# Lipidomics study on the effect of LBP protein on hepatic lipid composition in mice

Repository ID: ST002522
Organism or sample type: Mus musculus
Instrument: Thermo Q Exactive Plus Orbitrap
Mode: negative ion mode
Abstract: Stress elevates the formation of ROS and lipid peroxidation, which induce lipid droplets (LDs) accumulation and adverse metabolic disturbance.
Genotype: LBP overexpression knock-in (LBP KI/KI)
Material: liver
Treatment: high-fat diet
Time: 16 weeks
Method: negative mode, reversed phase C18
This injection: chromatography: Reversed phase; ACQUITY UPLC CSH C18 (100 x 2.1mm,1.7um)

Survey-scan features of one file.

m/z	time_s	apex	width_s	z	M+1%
336.9395	1246	7.9e4	26	-	-
882.7697	1246	6.8e4	18	-	-
606.8683	1246	6.7e4	23	-	-
876.7525	1246	6.2e4	19	-	-
588.8378	1246	6.2e4	11	-	-
696.8570	1246	5.8e4	18	-	-
484.8673	1246	5.2e4	30	-	-
605.8420	1246	5.1e4	46	-	-
334.8954	1246	4.6e4	39	-	-
526.8649	1248	1.7e5	21	-	-
392.8933	1248	1.4e5	25	-	-
860.7752	1248	1.2e5	14	-	-
776.8119	1248	1.2e5	25	-	-
712.8334	1248	1.1e5	26	-	-
614.8236	1248	1.1e5	19	-	-
504.8619	1248	9.8e4	39	-	-
792.7887	1248	9.6e4	23	-	-
928.7681	1248	9.2e4	16	-	-
556.8763	1248	8.3e4	22	-	-
741.8151	1248	7.8e4	30	-	-
724.7997	1248	7.6e4	32	-	-
770.7962	1248	7.1e4	29	-	-
488.8895	1248	5.5e4	25	-	-
838.7817	1248	5.3e4	19	-	-
215.0648	1248	5.3e4	72	-	-
772.7945	1248	4.2e4	11	-	-
569.8466	1248	3.7e4	14	-	-
216.0175	1248	3.5e4	71	-	-
384.8592	1249	1.8e5	32	-	-
682.8109	1249	1.1e5	18	-	-
796.7947	1249	8.1e4	23	-	-
702.8079	1249	7.6e4	39	-	-
452.8450	1249	7.4e4	34	-	-
848.8069	1249	7.0e4	26	-	-
460.8800	1249	5.2e4	22	-	-
474.8500	1249	4.2e4	14	-	-
451.8651	1249	3.8e4	19	-	-
205.0237	1249	3.6e4	18	-	-
470.8695	1249	3.6e4	17	-	-
546.8361	1250	9.8e4	16	-	-
